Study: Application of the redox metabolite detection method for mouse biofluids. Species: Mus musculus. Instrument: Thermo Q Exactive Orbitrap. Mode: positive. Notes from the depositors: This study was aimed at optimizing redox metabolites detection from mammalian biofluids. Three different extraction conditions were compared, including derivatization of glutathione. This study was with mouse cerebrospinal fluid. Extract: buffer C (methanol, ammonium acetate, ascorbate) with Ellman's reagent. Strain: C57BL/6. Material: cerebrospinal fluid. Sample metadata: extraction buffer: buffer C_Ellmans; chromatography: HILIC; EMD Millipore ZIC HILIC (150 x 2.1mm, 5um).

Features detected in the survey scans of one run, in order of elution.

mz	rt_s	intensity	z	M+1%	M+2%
166.064	1119	1.8e4	-	-	-
129.091	1120	2.3e4	-	-	-
208.133	1120	2.1e4	-	-	-
131.118	1120	1.8e4	-	-	-
120.024	1122	7.9e4	-	-	-
165.087	1122	5.1e4	-	-	-
422.864	1122	3.6e4	-	-	-
278.268	1122	2.0e4	-	-	-
288.195	1122	2.0e4	-	-	-
148.025	1122	2.0e4	-	-	-
375.902	1123	2.8e4	-	-	-
109.076	1123	1.9e4	-	-	-
116.071	1123	1.9e4	-	-	-
121.101	1123	1.9e4	-	-	-
154.123	1125	2.1e4	-	-	-
112.039	1125	2.1e4	-	-	-
164.107	1126	2.7e4	-	-	-
334.873	1126	2.3e4	-	-	-
200.128	1126	2.0e4	-	-	-
251.046	1126	2.0e4	-	-	-
103.131	1126	1.9e4	-	-	-
88.112	1126	1.9e4	-	-	-
159.065	1128	2.1e4	-	-	-
180.003	1128	1.8e4	-	-	-
137.096	1128	1.8e4	-	-	-
174.001	1129	6.4e4	-	-	-
297.925	1129	1.9e4	-	-	-
136.950	1131	9.6e4	-	-	-
180.159	1131	3.1e4	-	-	-
444.331	1131	2.3e4	-	-	-
298.922	1131	2.1e4	-	-	-
195.983	1131	2.1e4	-	-	-
416.373	1131	2.0e4	-	-	-
200.172	1131	1.9e4	-	-	-
102.013	1132	3.9e4	-	-	-
125.038	1132	2.8e4	-	-	-
187.180	1132	2.8e4	-	-	-
552.292	1132	2.3e4	-	-	-
99.055	1132	2.1e4	-	-	-
214.939	1132	2.1e4	-	-	-
239.128	1132	2.0e4	-	-	-
338.894	1132	1.9e4	-	-	-
360.863	1132	1.9e4	-	-	-
499.204	1132	1.9e4	-	-	-
166.046	1134	3.0e4	-	-	-
187.096	1134	2.4e4	-	-	-
286.212	1134	1.9e4	-	-	-
157.097	1134	1.7e4	-	-	-
424.362	1134	1.7e4	-	-	-
219.983	1135	6.0e4	-	-	-
109.101	1135	3.0e4	-	-	-
300.897	1135	2.6e4	-	-	-
215.973	1135	2.2e4	-	-	-
104.107	1135	2.2e4	-	-	-
182.009	1135	2.0e4	-	-	-
185.092	1135	2.0e4	-	-	-
228.170	1135	1.9e4	-	-	-
159.157	1137	2.0e4	-	-	-
123.092	1137	2.0e4	-	-	-
400.856	1138	4.1e4	-	-	-
156.077	1138	2.8e4	-	-	-
198.962	1138	2.4e4	-	-	-
145.019	1138	2.3e4	-	-	-
156.102	1138	2.3e4	-	-	-
422.838	1138	2.3e4	-	-	-
188.941	1138	2.2e4	-	-	-
340.915	1140	2.5e4	-	-	-
280.911	1140	2.5e4	-	-	-
284.149	1140	1.8e4	-	-	-
362.897	1141	7.2e4	-	-	-
183.138	1141	2.5e4	-	-	-
125.060	1141	1.9e4	-	-	-
226.936	1143	9.2e4	1	18	-
242.914	1143	6.6e4	-	-	-
202.068	1143	3.8e4	-	-	-
284.920	1143	3.1e4	-	-	-
213.185	1143	2.0e4	-	-	-
203.143	1143	2.0e4	-	-	-
200.201	1143	1.7e4	-	-	-
268.893	1144	1.0e5	-	-	-
322.879	1144	3.1e4	-	-	-
664.462	1144	2.2e4	-	-	-
300.201	1144	2.0e4	-	-	-
187.144	1144	2.0e4	-	-	-
250.050	1146	9.0e4	-	-	-
292.908	1146	8.3e4	-	-	-
414.849	1146	6.4e4	-	-	-
214.032	1146	5.4e4	-	-	-
464.843	1146	5.1e4	-	-	-
250.891	1146	3.6e4	-	-	-
388.851	1146	3.0e4	-	-	-
165.139	1146	2.6e4	-	-	-
202.933	1146	2.3e4	-	-	-
550.811	1146	2.3e4	-	-	-
306.902	1146	2.2e4	-	-	-
339.131	1146	2.2e4	-	-	-
187.133	1146	2.0e4	-	-	-
374.857	1147	8.0e4	-	-	-
358.879	1147	5.4e4	-	-	-
454.842	1147	4.9e4	-	-	-
240.930	1147	3.6e4	-	-	-
676.771	1147	3.2e4	-	-	-
139.087	1147	2.3e4	-	-	-
131.118	1147	2.2e4	-	-	-
252.123	1147	2.2e4	-	-	-
237.169	1147	2.1e4	-	-	-
201.160	1147	1.8e4	-	-	-
174.112	1147	1.7e4	-	-	-
286.928	1149	7.2e4	-	-	-
352.899	1149	5.3e4	-	-	-
398.872	1149	5.1e4	-	-	-
652.756	1149	4.7e4	-	-	-
586.784	1149	4.5e4	-	-	-
290.884	1149	3.0e4	-	-	-
480.821	1149	3.0e4	-	-	-
346.894	1149	2.9e4	-	-	-
142.086	1149	2.7e4	-	-	-
478.837	1149	2.7e4	-	-	-
196.133	1149	2.6e4	-	-	-
280.162	1149	2.4e4	-	-	-
558.249	1149	2.1e4	-	-	-
168.158	1149	2.1e4	-	-	-
412.866	1149	2.0e4	-	-	-
438.378	1149	2.0e4	-	-	-
484.895	1150	8.2e4	-	-	-
546.793	1150	7.3e4	-	-	-
378.904	1150	4.9e4	-	-	-
332.900	1150	3.6e4	-	-	-
570.808	1150	3.4e4	-	-	-
185.154	1150	3.2e4	-	-	-
508.826	1150	2.6e4	-	-	-
332.161	1150	2.6e4	-	-	-
129.139	1150	2.1e4	-	-	-
484.843	1152	5.3e4	-	-	-
774.742	1152	3.4e4	-	-	-
168.138	1152	2.8e4	-	-	-
439.219	1152	2.6e4	-	-	-
685.201	1152	2.2e4	-	-	-
557.246	1153	6.5e4	-	-	-
551.813	1153	5.9e4	-	-	-
531.815	1153	5.1e4	-	-	-
524.835	1153	3.1e4	-	-	-
181.122	1153	2.9e4	-	-	-
317.191	1153	2.9e4	-	-	-
444.851	1153	2.8e4	-	-	-
129.066	1153	2.1e4	-	-	-
128.946	1155	6.5e4	-	-	-
584.798	1155	5.0e4	-	-	-
378.877	1155	4.5e4	-	-	-
637.778	1155	4.1e4	-	-	-
692.748	1155	2.7e4	-	-	-
498.830	1156	4.7e4	-	-	-
690.762	1156	3.7e4	-	-	-
604.794	1158	3.6e4	-	-	-
79.021	1158	2.5e4	-	-	-
542.319	1159	2.0e4	-	-	-
235.080	1161	2.8e4	-	-	-
240.096	1161	2.4e4	-	-	-
256.058	1163	3.6e4	-	-	-
814.274	1164	3.5e4	-	-	-
251.046	1164	2.0e4	-	-	-
112.039	1164	1.9e4	-	-	-
217.104	1166	7.7e4	-	-	-
74.098	1166	4.4e4	-	-	-
792.294	1166	2.6e4	-	-	-
84.044	1166	1.8e4	-	-	-
139.050	1167	4.4e4	-	-	-
143.118	1167	2.9e4	-	-	-
226.097	1167	2.7e4	-	-	-
251.070	1167	2.0e4	-	-	-
296.051	1169	3.2e4	-	-	-
751.773	1170	8.8e4	-	-	-
875.774	1170	6.6e4	-	-	-
572.804	1170	5.1e4	-	-	-
274.897	1170	3.7e4	-	-	-
206.067	1170	3.1e4	-	-	-
426.290	1170	2.8e4	-	-	-
718.801	1172	9.9e4	-	-	-
813.774	1172	9.3e4	-	-	-
749.801	1172	9.2e4	-	-	-
678.768	1172	9.1e4	-	-	-
687.800	1172	9.0e4	-	-	-
848.718	1172	7.2e4	-	-	-
166.975	1172	6.8e4	-	-	-
866.756	1172	6.1e4	-	-	-
261.120	1172	5.7e4	-	-	-
877.746	1172	5.5e4	-	-	-
685.828	1172	5.1e4	-	-	-
866.723	1172	5.0e4	-	-	-
234.929	1172	4.5e4	-	-	-
448.850	1172	4.1e4	-	-	-
252.025	1172	4.0e4	-	-	-
741.285	1172	2.4e4	-	-	-
454.841	1172	2.0e4	-	-	-
128.992	1173	8.3e4	-	-	-
261.130	1173	4.0e4	-	-	-
170.950	1173	3.9e4	-	-	-
348.989	1173	3.3e4	-	-	-
441.297	1173	3.3e4	-	-	-
350.986	1173	2.7e4	-	-	-
